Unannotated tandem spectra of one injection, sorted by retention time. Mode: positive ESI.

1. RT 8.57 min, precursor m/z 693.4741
MZ: [693.474, 133.086]
abundance: [100, 1]

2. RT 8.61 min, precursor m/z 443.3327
MZ: [443.332, 440.410, 384.382, 340.357, 283.261]
abundance: [100, 1, 6, 9, 1]

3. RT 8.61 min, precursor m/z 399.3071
MZ: [399.307, 397.370, 340.356, 311.285, 310.281, 309.277, 296.325, 121.101]
abundance: [100, 2, 22, 2, 7, 23, 1, 2]

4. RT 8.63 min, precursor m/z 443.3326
MZ: [443.333, 384.380, 341.318, 340.356, 283.253, 146.122]
abundance: [100, 9, 1, 3, 1, 1]

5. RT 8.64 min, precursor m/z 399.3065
MZ: [399.306, 340.357, 310.284, 309.278]
abundance: [100, 9, 3, 12]

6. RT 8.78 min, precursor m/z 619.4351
MZ: [619.436]
abundance: [100]

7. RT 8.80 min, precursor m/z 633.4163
MZ: [633.419, 631.433, 630.423, 228.203]
abundance: [100, 5, 12, 7]

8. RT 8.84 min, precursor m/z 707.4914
MZ: [707.490]
abundance: [100]

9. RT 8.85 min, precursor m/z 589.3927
MZ: [589.394, 586.405]
abundance: [100, 4]

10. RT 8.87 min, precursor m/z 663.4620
MZ: [663.463]
abundance: [100]

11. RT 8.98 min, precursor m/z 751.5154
MZ: [751.515]
abundance: [100]

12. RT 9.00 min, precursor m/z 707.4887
MZ: [707.489]
abundance: [100]

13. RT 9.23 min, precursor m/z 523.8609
MZ: [521.349, 377.214, 333.192, 327.199, 255.229, 221.144, 177.113, 166.091, 144.078, 133.083]
abundance: [50, 30, 52, 29, 39, 45, 100, 49, 45, 67]

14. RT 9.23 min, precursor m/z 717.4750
MZ: [717.475]
abundance: [100]

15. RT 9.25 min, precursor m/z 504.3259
MZ: [504.325, 502.360, 501.823, 501.320, 481.262, 419.228, 333.190, 221.137, 177.111, 166.090, 144.080, 133.086]
abundance: [100, 6, 9, 4, 4, 5, 7, 6, 5, 11, 5, 8]

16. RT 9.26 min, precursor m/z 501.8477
MZ: [421.232, 377.213, 333.187, 289.160, 177.113, 166.092, 144.078, 133.086]
abundance: [31, 39, 33, 72, 42, 62, 58, 100]

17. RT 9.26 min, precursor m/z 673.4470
MZ: [673.448, 283.255, 282.248, 281.247]
abundance: [100, 1, 2, 3]

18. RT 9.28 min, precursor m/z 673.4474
MZ: [673.447, 671.414, 604.371, 603.374, 283.253, 282.251, 281.247]
abundance: [100, 1, 1, 1, 1, 2, 2]

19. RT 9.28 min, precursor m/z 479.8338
MZ: [477.315, 465.264, 435.208, 377.213, 333.186, 289.161, 287.142, 221.142, 188.104, 178.121, 177.112, 144.076, 133.087]
abundance: [33, 26, 35, 35, 52, 39, 25, 42, 30, 25, 74, 100, 75]

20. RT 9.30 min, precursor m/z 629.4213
MZ: [629.422, 375.194, 283.253, 282.246, 281.250]
abundance: [100, 1, 1, 1, 1]

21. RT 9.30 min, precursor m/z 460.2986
MZ: [460.299, 458.302, 457.344, 457.291, 377.211, 177.113, 144.079, 133.083]
abundance: [100, 4, 6, 5, 5, 9, 7, 5]

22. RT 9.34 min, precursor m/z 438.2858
MZ: [438.286, 435.779, 435.265]
abundance: [100, 16, 14]

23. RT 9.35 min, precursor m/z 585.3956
MZ: [585.395, 583.889, 583.389, 331.170, 282.256, 195.123]
abundance: [100, 8, 4, 2, 2, 1]

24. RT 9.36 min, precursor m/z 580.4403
MZ: [283.253, 282.251, 281.247, 215.127, 177.118]
abundance: [5, 29, 100, 4, 4]

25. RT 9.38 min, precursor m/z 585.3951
MZ: [585.396, 583.890, 583.386, 283.172, 177.112, 133.085]
abundance: [100, 8, 10, 3, 3, 6]

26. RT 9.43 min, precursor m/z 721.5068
MZ: [721.507, 177.108]
abundance: [100, 1]

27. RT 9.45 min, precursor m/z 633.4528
MZ: [633.453, 630.430]
abundance: [100, 3]

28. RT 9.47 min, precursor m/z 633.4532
MZ: [633.454, 630.421]
abundance: [100, 2]

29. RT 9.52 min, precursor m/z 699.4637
MZ: [699.464, 308.272]
abundance: [100, 4]

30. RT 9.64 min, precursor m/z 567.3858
MZ: [567.385, 312.298, 311.292, 255.230, 215.129]
abundance: [100, 9, 23, 4, 24]

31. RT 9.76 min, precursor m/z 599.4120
MZ: [599.413]
abundance: [100]

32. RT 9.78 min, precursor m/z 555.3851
MZ: [555.384, 310.278, 309.277, 287.138, 183.209, 177.114, 133.084]
abundance: [100, 4, 11, 4, 4, 7, 4]

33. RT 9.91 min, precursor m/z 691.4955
MZ: [691.496]
abundance: [100]

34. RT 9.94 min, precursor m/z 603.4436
MZ: [603.440, 601.391]
abundance: [100, 12]

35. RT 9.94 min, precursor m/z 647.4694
MZ: [647.468, 645.422]
abundance: [100, 3]

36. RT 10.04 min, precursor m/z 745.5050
MZ: [745.504, 311.289, 310.281, 309.280]
abundance: [100, 2, 3, 4]

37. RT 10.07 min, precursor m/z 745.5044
MZ: [745.507, 310.282, 309.284]
abundance: [100, 3, 7]

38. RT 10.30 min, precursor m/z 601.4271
MZ: [601.428, 598.864, 598.388]
abundance: [100, 6, 7]

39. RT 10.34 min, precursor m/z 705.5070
MZ: [705.510, 702.482]
abundance: [100, 3]

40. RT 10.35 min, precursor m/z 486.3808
MZ: [486.382, 483.359]
abundance: [100, 14]

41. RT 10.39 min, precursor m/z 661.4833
MZ: [661.484, 658.457]
abundance: [100, 1]

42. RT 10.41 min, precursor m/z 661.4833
MZ: [661.483, 658.453]
abundance: [100, 2]

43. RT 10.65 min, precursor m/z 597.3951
MZ: [597.397, 310.280]
abundance: [100, 4]

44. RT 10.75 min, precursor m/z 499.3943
MZ: [499.393, 497.338, 309.286]
abundance: [100, 10, 4]

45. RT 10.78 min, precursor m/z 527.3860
MZ: [527.388, 525.377]
abundance: [100, 4]

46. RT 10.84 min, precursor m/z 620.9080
MZ: [620.906, 619.403, 617.452, 144.079, 133.087]
abundance: [100, 10, 14, 13, 13]

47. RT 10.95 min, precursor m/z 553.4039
MZ: [553.405, 133.088]
abundance: [100, 3]

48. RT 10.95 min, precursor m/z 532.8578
MZ: [532.856, 531.356, 525.280, 421.248, 337.305, 177.115, 166.094, 144.075, 133.087]
abundance: [100, 11, 12, 16, 11, 11, 19, 17, 23]

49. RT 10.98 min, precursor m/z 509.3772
MZ: [509.379, 377.208, 188.104, 177.111, 144.079, 133.088]
abundance: [100, 5, 4, 7, 5, 8]

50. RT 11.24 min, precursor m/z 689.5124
MZ: [689.514, 687.492]
abundance: [100, 2]

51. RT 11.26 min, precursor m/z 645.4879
MZ: [645.488, 643.472]
abundance: [100, 2]

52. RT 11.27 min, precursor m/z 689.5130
MZ: [689.514, 687.508]
abundance: [100, 5]

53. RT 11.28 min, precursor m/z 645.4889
MZ: [645.489, 643.474]
abundance: [100, 6]

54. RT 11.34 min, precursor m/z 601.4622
MZ: [601.462, 599.444]
abundance: [100, 14]

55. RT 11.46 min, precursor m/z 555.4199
MZ: [555.419, 553.876, 553.388]
abundance: [100, 4, 4]

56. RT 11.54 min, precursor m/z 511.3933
MZ: [511.393, 509.357]
abundance: [100, 4]

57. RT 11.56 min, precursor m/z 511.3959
MZ: [511.396, 172.140]
abundance: [100, 3]

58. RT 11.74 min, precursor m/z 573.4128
MZ: [573.412, 571.447]
abundance: [100, 5]

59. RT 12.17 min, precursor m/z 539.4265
MZ: [539.427]
abundance: [100]

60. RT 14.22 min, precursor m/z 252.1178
MZ: [252.117, 212.085, 194.074, 184.054, 177.149, 176.145, 160.114, 159.104, 158.098, 147.101, 146.098, 145.090, 144.082, 135.081, 134.097, 133.090, 132.081, 131.073, 130.068, 120.083, 119.077, 117.071]
abundance: [53, 4, 4, 7, 10, 100, 13, 5, 7, 3, 15, 8, 6, 3, 19, 15, 5, 4, 3, 3, 5, 4]

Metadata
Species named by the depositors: Homo sapiens
Instrument: maXis
Health: no asthma
Material: child mattress dust
Study: Mattress Dust
Accession: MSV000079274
